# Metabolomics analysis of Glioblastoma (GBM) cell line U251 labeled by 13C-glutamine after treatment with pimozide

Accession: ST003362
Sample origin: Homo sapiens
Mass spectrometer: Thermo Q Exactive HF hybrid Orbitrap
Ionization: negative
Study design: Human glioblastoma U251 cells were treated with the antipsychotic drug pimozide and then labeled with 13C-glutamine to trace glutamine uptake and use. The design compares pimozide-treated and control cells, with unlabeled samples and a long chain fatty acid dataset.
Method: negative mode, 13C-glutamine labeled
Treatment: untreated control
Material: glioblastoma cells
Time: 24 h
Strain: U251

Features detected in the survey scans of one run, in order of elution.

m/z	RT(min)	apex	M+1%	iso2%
355.020	4.15	1.6e5	-	-
276.991	4.15	3.1e5	9	-
323.013	4.16	1.9e5	-	-
130.993	4.17	1.0e6	4	-
118.993	4.17	1.1e6	2	-
259.001	4.17	4.9e5	9	-
181.014	4.18	2.0e5	-	-
422.087	4.18	1.8e5	-	-
226.995	4.18	6.3e5	5	-
209.085	4.18	3.7e5	12	-
339.200	4.19	2.3e5	22	-
241.010	4.20	3.4e5	-	-
138.971	4.20	2.3e5	-	-
273.016	4.20	2.1e5	-	-
325.184	4.21	6.2e5	21	-
240.974	4.21	3.6e5	-	-
311.168	4.21	4.1e5	21	-
209.004	4.21	3.5e5	-	-
103.040	4.21	2.9e5	-	-
208.984	4.21	2.8e5	-	-
272.980	4.22	2.1e5	-	-
176.998	4.23	6.5e5	5	-
115.040	4.23	1.7e5	-	-
92.996	4.23	2.4e5	-	-
162.999	4.24	2.7e5	-	-
244.137	4.24	3.5e5	-	-
128.018	4.25	7.0e5	-	-
172.007	4.25	2.6e5	17	-
165.019	4.26	2.5e5	8	-
213.964	4.26	1.7e5	-	-
579.027	4.26	1.8e5	-	-
127.001	4.27	5.5e5	-	-
228.994	4.27	8.4e5	-	-
296.981	4.28	2.3e5	-	-
158.082	4.28	2.8e5	10	-
174.023	4.28	4.9e5	-	-
226.978	4.28	2.3e5	-	-
201.113	4.29	2.4e5	-	-
247.001	4.29	2.1e5	-	-
342.044	4.29	8.7e5	14	-
190.994	4.29	2.1e5	-	-
170.987	4.29	5.5e5	6	-
254.990	4.30	2.2e5	-	-
115.004	4.30	8.2e5	5	-
205.035	4.31	1.7e5	-	-
347.103	4.32	3.3e5	15	-
240.051	4.32	3.1e5	-	-
231.931	4.34	5.5e5	-	-
137.024	4.34	4.8e5	8	-
264.992	4.34	2.0e5	-	-
190.054	4.35	5.4e5	10	5
173.926	4.36	1.8e5	-	-
213.880	4.36	2.3e5	-	-
279.038	4.38	4.7e5	11	-
86.008	4.40	1.9e5	-	-
118.924	4.41	9.9e5	-	-
132.900	4.41	2.2e5	-	-
169.864	4.41	1.9e5	-	-
187.098	4.41	9.8e5	10	-
136.892	4.42	1.4e6	-	-
135.895	4.42	4.6e5	-	-
194.906	4.42	2.4e5	-	-
243.062	4.42	2.1e5	-	-
137.892	4.42	1.6e5	-	-
419.987	4.43	3.4e5	25	-
117.929	4.43	4.7e5	-	-
129.019	4.43	3.4e5	-	-
114.934	4.43	2.0e5	-	-
247.001	4.47	1.8e5	-	-
264.991	4.47	3.3e5	5	-
289.979	4.47	1.7e5	23	-
191.058	4.48	2.7e5	-	-
228.994	4.48	1.1e6	-	-
100.961	4.48	6.6e5	-	-
146.922	4.49	1.6e5	-	-
306.851	4.50	1.9e5	-	-
194.103	4.50	5.8e5	-	-
243.938	4.50	1.7e5	-	-
157.863	4.50	2.0e5	-	-
153.869	4.50	1.6e6	-	-
155.866	4.50	1.1e6	-	-
190.072	4.50	3.2e5	-	-
304.853	4.51	1.9e5	7	-
154.869	4.51	1.9e5	-	-
173.082	4.52	5.7e5	11	-
189.921	4.52	2.1e5	-	-
103.015	4.54	3.6e5	-	-
206.973	4.54	2.1e5	-	-
163.897	4.54	1.6e5	-	-
101.934	4.54	7.4e5	-	-
205.840	4.54	2.8e5	-	-
145.924	4.54	4.6e5	-	-
207.837	4.54	2.6e5	-	-
142.929	4.54	2.2e5	-	-
98.939	4.55	3.4e5	-	-
101.941	4.55	2.1e5	-	-
116.921	4.55	3.4e5	-	-
102.932	4.55	1.7e5	-	-
193.816	4.59	4.9e5	-	-
144.960	4.60	2.0e5	-	-
198.808	4.60	2.2e5	-	-
157.012	4.60	1.6e6	-	-
188.950	4.60	8.3e5	-	-
161.046	4.60	7.9e5	-	-
241.973	4.60	7.9e5	-	-
215.010	4.60	3.8e5	-	-
146.983	4.60	2.6e5	-	-
221.028	4.60	2.5e5	-	-
186.045	4.60	2.1e5	-	-
804.576	4.60	1.6e5	47	-
187.042	4.61	8.1e5	-	-
201.038	4.61	1.0e6	10	-
155.952	4.61	8.2e5	12	-
91.028	4.61	5.5e5	-	-
245.968	4.61	4.1e5	-	-
213.889	4.61	1.0e6	3	62
201.802	4.61	9.4e5	-	-
125.873	4.61	6.3e5	-	-
219.033	4.61	2.8e5	-	-
92.035	4.61	2.1e5	-	-
127.870	4.61	4.3e5	-	-
173.963	4.61	3.9e5	-	-
196.811	4.61	1.8e5	-	-
91.004	4.62	8.2e5	-	-
145.931	4.63	2.3e5	-	-
101.924	4.64	2.4e5	-	-
616.162	4.64	5.6e5	20	-
611.145	4.65	1.1e6	-	-
100.926	4.65	1.0e6	-	-
97.931	4.65	4.7e5	-	-
131.916	4.65	1.7e5	-	-
201.957	4.66	4.3e5	15	-
172.947	4.66	1.9e5	-	-
144.067	4.66	1.6e5	-	-
256.822	4.66	1.6e5	-	-
190.054	4.66	1.6e5	-	-
176.039	4.68	4.7e5	7	-
612.147	4.69	2.9e5	-	-
101.941	4.69	2.0e5	-	-
259.816	4.69	6.8e5	-	-
235.926	4.69	6.1e5	7	-
249.942	4.69	3.1e5	-	-
322.864	4.69	2.4e5	-	-
205.840	4.69	2.4e5	-	-
207.837	4.69	2.2e5	-	-
189.921	4.69	1.9e5	-	-
102.932	4.69	1.7e5	-	-
118.924	4.69	7.6e5	-	-
98.939	4.69	3.1e5	-	-
324.861	4.69	2.4e5	-	-
142.929	4.69	1.9e5	-	-
116.921	4.69	3.2e5	6	-
145.924	4.70	4.1e5	-	-
155.866	4.70	3.7e5	-	-
286.888	4.71	1.9e5	-	-
241.144	4.72	1.6e5	-	-
357.061	4.72	3.0e5	23	-
356.999	4.73	8.0e5	9	45
154.015	4.73	5.1e5	-	-
339.008	4.73	4.9e5	-	-
254.049	4.73	2.1e5	-	-
278.973	4.73	2.0e5	-	-
440.996	4.73	1.8e5	-	-
231.087	4.73	1.8e5	-	-
332.999	4.73	1.7e5	-	-
173.082	4.73	5.2e5	9	-
374.988	4.73	4.6e5	-	-
324.992	4.73	4.5e5	-	-
268.985	4.73	3.5e5	-	-
391.002	4.73	3.5e5	-	-
300.992	4.73	2.6e5	-	-
423.009	4.73	2.5e5	-	-
355.022	4.73	2.4e5	-	-
405.018	4.73	2.2e5	-	-
236.980	4.73	2.2e5	-	-
342.982	4.73	2.0e5	-	-
283.001	4.73	1.9e5	-	-
316.986	4.73	1.9e5	-	-
408.990	4.73	1.9e5	-	-
455.015	4.73	1.8e5	-	-
260.982	4.73	1.8e5	-	-
418.993	4.73	1.7e5	-	-
292.986	4.73	1.6e5	-	-
159.066	4.73	1.5e6	8	-
218.988	4.73	5.4e5	-	-
201.077	4.73	5.3e5	12	-
341.005	4.73	5.0e5	-	-
326.989	4.73	4.2e5	-	-
250.995	4.73	4.1e5	-	-
307.002	4.73	3.9e5	-	-
373.013	4.73	3.6e5	-	-
336.992	4.73	3.2e5	-	-
368.999	4.73	3.0e5	-	-
88.040	4.73	2.4e5	-	-
298.995	4.73	2.0e5	-	-
401.006	4.73	2.0e5	-	-
354.981	4.73	1.9e5	-	-
371.018	4.73	1.9e5	-	-
321.017	4.73	1.8e5	-	-
376.983	4.73	1.6e5	-	-
